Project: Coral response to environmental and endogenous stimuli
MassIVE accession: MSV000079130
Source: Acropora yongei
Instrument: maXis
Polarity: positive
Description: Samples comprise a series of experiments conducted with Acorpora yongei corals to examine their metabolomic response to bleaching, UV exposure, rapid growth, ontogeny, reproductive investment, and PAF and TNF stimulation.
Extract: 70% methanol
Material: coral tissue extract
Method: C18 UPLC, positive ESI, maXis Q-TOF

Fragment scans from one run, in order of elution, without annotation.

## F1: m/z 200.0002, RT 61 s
[
120.954;62.4
122.949;87.7
134.942;66.6
138.953;42.1
140.961;100.0
150.954;32.8
156.965;45.7
158.972;74.9
174.975;45.4
176.979;87.2
]

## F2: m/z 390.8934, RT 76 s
[
149.024;100.0
150.033;21.5
195.870;23.8
204.936;21.8
277.883;21.5
294.904;40.9
302.854;24.5
314.871;23.5
323.876;21.8
359.844;22.1
]

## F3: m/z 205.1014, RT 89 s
[
104.013;14.4
118.064;26.4
130.988;14.1
142.964;14.4
143.077;24.6
144.082;29.2
146.059;100.0
154.117;14.8
182.985;22.5
188.068;16.6
]

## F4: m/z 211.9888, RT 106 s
[
97.991;38.7
106.964;35.6
115.970;84.6
124.973;32.0
133.977;100.0
140.960;42.6
152.952;32.9
163.966;54.4
176.981;45.9
186.963;27.2
]

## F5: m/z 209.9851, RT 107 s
[
97.958;40.3
106.965;28.3
115.968;35.2
116.929;28.9
133.979;100.0
140.960;86.1
150.920;32.7
158.974;32.2
174.978;28.6
176.981;37.6
]

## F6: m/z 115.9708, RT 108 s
[
91.933;74.7
97.954;33.8
106.966;100.0
111.967;45.1
]

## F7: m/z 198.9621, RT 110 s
[
120.954;41.0
122.949;50.6
138.953;21.6
140.959;67.5
150.953;29.5
156.964;100.0
158.969;73.3
168.966;17.5
174.973;69.0
176.980;55.3
]

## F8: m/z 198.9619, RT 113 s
[
116.933;48.7
122.950;80.4
123.945;24.5
138.954;96.8
140.958;60.3
150.954;30.0
158.969;60.0
174.974;67.1
176.979;100.0
194.991;28.2
]

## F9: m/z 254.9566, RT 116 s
[
97.991;43.4
152.941;44.6
176.901;41.7
198.926;100.0
200.921;35.5
216.936;64.1
234.949;49.6
236.964;41.3
237.940;33.1
248.940;41.7
]

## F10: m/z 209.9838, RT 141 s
[
97.960;29.1
106.964;31.3
122.948;20.4
124.975;24.8
133.979;100.0
140.963;23.1
142.985;38.1
156.966;15.1
158.968;21.7
164.943;15.1
]

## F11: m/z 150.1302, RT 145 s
[
93.067;20.9
98.979;21.6
116.058;16.4
116.936;22.3
119.895;20.5
120.082;39.4
132.079;19.2
134.097;22.6
134.942;40.1
135.105;100.0
]

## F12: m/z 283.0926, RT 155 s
[
136.061;100.0
147.002;17.1
201.907;14.9
221.947;17.5
240.933;14.9
242.898;15.6
244.916;18.5
245.923;16.3
260.927;16.1
270.898;14.9
]

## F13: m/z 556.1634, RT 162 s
[
136.061;100.0
291.899;14.8
314.122;18.9
342.418;18.7
352.949;15.1
363.397;19.7
370.039;14.8
375.912;15.1
382.843;14.6
397.835;14.8
]

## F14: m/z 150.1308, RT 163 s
[
105.057;13.1
106.061;16.3
111.014;13.1
116.931;32.1
120.081;43.6
128.984;14.2
134.096;46.3
135.106;100.0
136.110;15.0
138.093;13.6
]

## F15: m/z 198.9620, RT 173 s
[
97.968;34.2
116.932;37.0
122.949;100.0
134.945;29.4
138.952;39.6
140.961;73.7
156.966;39.8
158.970;91.8
174.973;25.7
176.979;68.7
]

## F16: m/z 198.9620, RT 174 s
[
116.934;28.8
122.949;62.1
138.958;24.6
140.959;49.0
156.965;70.7
157.962;43.4
158.970;100.0
174.976;41.6
176.982;34.2
194.997;31.0
]

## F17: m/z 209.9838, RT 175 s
[
97.959;76.1
112.075;31.6
115.969;47.4
116.930;31.2
124.973;100.0
127.938;37.6
133.978;82.9
134.046;34.6
140.963;43.6
158.969;59.4
]

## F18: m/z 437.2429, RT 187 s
[
205.036;79.0
226.905;96.3
262.938;76.6
281.828;96.3
299.359;74.1
312.228;87.7
325.874;82.7
357.078;80.3
360.871;100.0
385.211;77.8
]

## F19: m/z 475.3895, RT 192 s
[
200.059;32.6
207.069;100.0
209.065;22.2
223.063;86.6
324.937;23.4
363.843;23.1
378.355;22.5
386.458;22.8
388.130;29.6
473.324;34.9
]

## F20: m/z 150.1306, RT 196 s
[
88.966;12.1
107.076;23.5
116.938;12.9
118.929;12.9
120.081;20.2
134.097;44.9
134.940;14.1
135.104;100.0
148.114;13.3
150.129;11.6
]

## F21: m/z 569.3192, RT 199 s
[
343.871;13.6
346.193;15.3
378.201;13.3
410.108;15.1
427.806;16.3
434.268;15.6
442.485;15.3
496.703;15.1
524.780;12.8
569.311;100.0
]

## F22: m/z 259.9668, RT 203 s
[
97.083;23.1
118.004;24.7
128.903;27.4
133.978;26.1
175.899;24.1
196.941;27.8
200.925;41.8
218.939;44.5
230.934;30.8
236.948;100.0
]

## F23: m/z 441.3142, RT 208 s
[
116.073;45.4
185.166;100.0
186.169;12.9
213.160;82.8
214.166;16.6
229.154;20.6
288.881;15.9
295.868;13.3
329.884;14.0
379.367;14.6
]

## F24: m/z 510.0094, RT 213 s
[
171.115;46.6
172.116;17.4
239.183;15.0
284.199;100.0
342.238;10.6
354.232;13.4
360.886;11.5
365.905;10.6
397.280;13.3
398.283;18.4
]

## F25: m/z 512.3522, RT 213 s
[
143.120;41.9
171.114;100.0
171.151;14.9
172.119;21.8
173.122;12.7
229.155;13.5
239.168;25.6
284.195;87.5
285.200;23.2
371.400;13.9
]

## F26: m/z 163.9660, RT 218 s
[
88.949;17.8
106.965;57.0
115.970;55.9
124.972;32.7
133.981;100.0
134.944;26.0
134.986;19.3
138.951;15.7
142.984;15.7
154.956;18.8
]

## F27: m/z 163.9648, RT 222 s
[
88.952;34.1
106.966;39.3
115.971;39.3
124.974;36.8
133.979;100.0
142.988;45.2
143.944;23.5
145.952;22.6
154.958;35.6
163.967;23.5
]

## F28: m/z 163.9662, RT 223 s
[
97.959;33.8
106.961;32.1
111.945;18.0
115.967;49.3
122.095;29.6
124.973;61.1
133.979;100.0
134.095;18.0
140.026;27.9
142.985;18.0
]

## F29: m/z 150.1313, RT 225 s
[
90.986;10.1
106.081;10.3
119.075;10.6
120.082;21.5
121.077;9.9
134.098;44.0
135.105;100.0
136.105;25.8
136.979;9.8
150.130;20.6
]

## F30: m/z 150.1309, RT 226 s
[
93.069;6.8
118.966;7.2
120.080;9.3
122.099;8.3
134.098;57.3
134.947;9.0
134.997;7.9
135.105;100.0
136.108;15.2
148.109;7.8
]
